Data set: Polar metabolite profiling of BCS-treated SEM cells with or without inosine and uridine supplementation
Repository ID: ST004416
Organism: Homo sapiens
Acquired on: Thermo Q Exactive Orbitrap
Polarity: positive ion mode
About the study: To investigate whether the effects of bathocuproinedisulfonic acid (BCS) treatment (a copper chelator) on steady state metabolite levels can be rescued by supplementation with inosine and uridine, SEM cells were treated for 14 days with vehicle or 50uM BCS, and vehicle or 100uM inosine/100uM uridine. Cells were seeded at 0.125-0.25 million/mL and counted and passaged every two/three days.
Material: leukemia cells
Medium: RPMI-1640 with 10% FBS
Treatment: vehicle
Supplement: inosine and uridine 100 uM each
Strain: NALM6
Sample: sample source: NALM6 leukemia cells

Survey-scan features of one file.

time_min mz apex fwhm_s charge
8.92 321.079 1.4e5 10 -
8.92 208.169 1.3e5 33 -
8.92 384.295 9.6e4 12 -
8.92 71.939 9.6e4 24 -
8.94 246.116 2.8e5 17 -
8.94 462.361 2.6e5 35 -
8.94 790.621 1.7e5 57 -
8.94 569.146 1.7e5 12 -
8.94 234.077 1.4e5 14 -
8.94 123.092 1.1e5 10 -
8.94 391.098 1.0e5 17 -
8.94 412.108 8.9e4 10 -
8.96 205.082 8.6e5 13 -
8.96 298.039 3.9e5 28 -
8.96 238.092 2.8e5 20 -
8.96 263.002 2.2e5 25 -
8.96 412.389 1.8e5 18 -
8.96 506.257 1.4e5 24 -
8.98 302.086 9.5e5 14 1
8.98 160.060 3.9e5 78 -
8.98 380.167 2.3e5 118 -
8.98 462.092 2.2e5 18 -
8.98 125.076 1.5e5 17 -
8.98 140.034 1.4e5 29 -
8.98 464.092 1.3e5 15 -
8.98 133.069 1.2e5 25 -
8.98 514.122 1.2e5 9 -
8.98 152.034 1.0e5 6 -
9.00 331.065 2.6e5 25 -
9.00 315.058 2.5e5 13 -
9.00 450.018 1.9e5 32 -
9.00 190.107 1.7e5 136 -
9.00 179.064 1.4e5 7 -
9.00 155.106 1.1e5 13 -
9.02 335.058 5.2e5 28 -
9.02 325.043 3.0e5 15 -
9.02 350.088 3.0e5 17 -
9.02 185.056 9.9e4 10 -
9.04 625.114 8.8e5 16 -
9.04 166.063 2.2e5 24 -
9.04 340.027 2.0e5 21 -
9.04 747.608 1.8e5 38 -
9.04 207.061 1.6e5 69 -
9.04 314.146 1.4e5 7 -
9.04 177.087 9.9e4 9 -
9.06 256.094 3.3e5 22 -
9.06 198.185 2.1e5 67 -
9.06 150.027 1.8e5 51 -
9.06 394.352 1.7e5 29 -
9.06 270.148 1.6e5 22 -
9.07 405.009 7.7e5 16 -
9.07 352.320 3.6e5 136 -
9.07 572.068 1.3e5 10 -
9.09 260.053 6.0e5 14 -
9.09 422.035 5.3e5 15 -
9.09 114.066 2.1e5 17 -
9.09 602.156 2.1e5 21 -
9.09 626.117 1.9e5 12 -
9.09 147.092 1.7e5 88 -
9.09 170.096 1.6e5 10 -
9.09 176.092 1.5e5 15 -
9.11 214.180 2.2e5 138 -
9.11 758.567 1.7e5 65 -
9.11 262.092 1.0e5 7 -
9.11 430.041 9.3e4 10 -
9.13 244.190 8.8e5 289 -
9.13 168.065 7.3e5 16 -
9.13 126.055 4.3e5 27 -
9.13 227.183 2.9e5 193 -
9.13 285.094 2.8e5 197 -
9.13 652.051 2.3e5 22 -
9.13 445.382 2.2e5 71 -
9.13 274.092 1.6e5 10 -
9.15 460.203 2.6e5 124 -
9.15 277.055 2.0e5 30 -
9.15 283.078 1.7e5 44 -
9.15 426.991 1.6e5 16 -
9.15 410.129 1.5e5 30 -
9.15 965.098 1.5e5 10 -
9.15 112.050 1.4e5 18 -
9.15 366.084 1.3e5 16 -
9.15 91.054 1.3e5 83 -
9.17 615.153 5.2e5 15 -
9.17 324.058 4.7e5 15 -
9.17 649.464 3.8e5 57 -
9.17 762.591 3.4e5 72 -
9.17 276.119 2.6e5 13 -
9.17 287.087 2.2e5 15 -
9.17 184.048 2.0e5 7 -
9.17 347.097 1.8e5 15 -
9.17 384.094 1.6e5 15 -
9.17 290.268 1.1e5 13 -
9.19 184.141 8.7e5 31 -
9.19 243.049 3.2e5 31 -
9.19 308.097 2.7e5 38 -
9.19 271.044 2.6e5 31 -
9.19 323.060 1.9e5 43 -
9.19 703.573 1.8e5 59 -
9.19 380.118 1.7e5 28 -
9.19 722.508 1.6e5 96 -
